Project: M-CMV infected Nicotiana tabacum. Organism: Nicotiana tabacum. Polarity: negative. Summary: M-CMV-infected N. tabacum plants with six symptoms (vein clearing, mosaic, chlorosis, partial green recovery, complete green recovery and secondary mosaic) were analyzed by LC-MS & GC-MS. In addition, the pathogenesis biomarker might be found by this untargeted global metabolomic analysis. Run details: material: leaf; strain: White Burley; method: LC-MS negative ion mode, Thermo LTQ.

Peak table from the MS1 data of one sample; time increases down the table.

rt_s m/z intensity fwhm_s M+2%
37 240.0 2.8e3 3 -
37 615.0 2.8e3 4 -
37 481.0 2.7e3 2 -
37 152.9 2.5e3 1 -
37 323.0 2.5e3 3 -
37 329.0 2.2e3 2 -
37 399.0 1.9e3 1 -
38 339.0 5.0e3 3 -
38 516.9 3.9e3 2 -
38 271.9 3.6e3 2 -
38 531.0 3.6e3 2 -
38 493.0 3.5e3 3 -
38 486.0 3.4e3 4 -
38 281.1 3.1e3 3 -
38 524.9 3.0e3 2 -
38 472.1 3.0e3 3 -
38 376.9 2.9e3 2 -
38 284.0 2.9e3 3 -
38 205.1 2.8e3 3 -
38 477.8 2.8e3 3 -
38 381.0 2.8e3 1 -
38 536.8 2.8e3 2 -
38 525.8 2.7e3 3 -
38 518.9 2.7e3 2 -
38 340.9 2.6e3 3 -
38 534.1 2.6e3 9 -
38 520.0 2.5e3 1 -
38 341.9 2.5e3 2 -
38 383.8 2.5e3 8 -
38 416.0 2.5e3 1 -
38 296.1 2.5e3 2 -
38 453.0 2.4e3 1 -
38 396.0 2.4e3 8 -
38 585.0 2.4e3 4 -
38 579.0 2.4e3 5 -
38 169.0 2.4e3 2 -
38 408.0 2.3e3 7 -
38 295.0 2.3e3 3 -
38 507.9 2.3e3 4 -
38 610.0 2.3e3 5 -
38 451.0 2.2e3 2 -
38 509.9 2.2e3 3 -
38 750.7 2.2e3 3 -
38 633.9 2.2e3 2 -
38 559.0 2.2e3 2 -
38 258.0 2.2e3 2 -
38 719.8 2.2e3 3 -
38 781.7 2.1e3 3 -
38 379.0 2.1e3 1 -
38 546.8 2.1e3 3 -
38 608.8 2.0e3 2 -
38 458.9 2.0e3 3 -
38 418.3 2.0e3 3 -
38 753.8 2.0e3 5 -
38 445.8 2.0e3 7 -
38 662.8 1.8e3 7 -
38 194.0 5.0e3 2 -
38 237.9 4.8e3 2 -
38 538.7 3.9e3 3 -
38 310.0 3.8e3 2 -
38 541.7 3.6e3 2 -
38 340.0 3.4e3 3 -
38 410.8 3.4e3 3 -
38 734.8 3.4e3 2 -
38 311.0 3.3e3 3 -
38 513.0 3.2e3 2 -
38 528.8 3.0e3 4 -
38 814.7 2.9e3 4 -
38 641.8 2.8e3 3 -
38 312.9 2.8e3 2 -
38 808.7 2.7e3 3 -
38 576.7 2.7e3 4 -
38 543.9 2.7e3 3 -
38 689.7 2.6e3 3 -
38 776.8 2.5e3 3 -
38 905.7 2.4e3 3 -
38 576.0 2.4e3 3 -
38 495.9 2.3e3 2 -
38 829.9 2.2e3 5 -
38 658.9 2.2e3 6 -
38 563.1 2.1e3 2 -
38 680.9 2.1e3 3 -
38 673.1 2.1e3 4 -
38 896.7 2.1e3 4 -
38 837.7 2.0e3 2 -
38 783.8 2.0e3 3 -
38 883.8 1.9e3 3 -
38 693.6 1.7e3 5 -
38 795.8 1.7e3 3 -
38 535.1 1.7e3 4 -
38 407.0 1.7e3 5 -
38 599.9 1.6e3 5 -
38 413.9 1.5e3 4 -
39 539.8 5.0e3 2 -
39 292.0 4.2e3 3 -
39 440.9 3.7e3 3 -
39 540.8 3.7e3 2 -
39 743.6 3.6e3 3 -
39 336.0 3.4e3 5 -
39 623.0 3.2e3 5 -
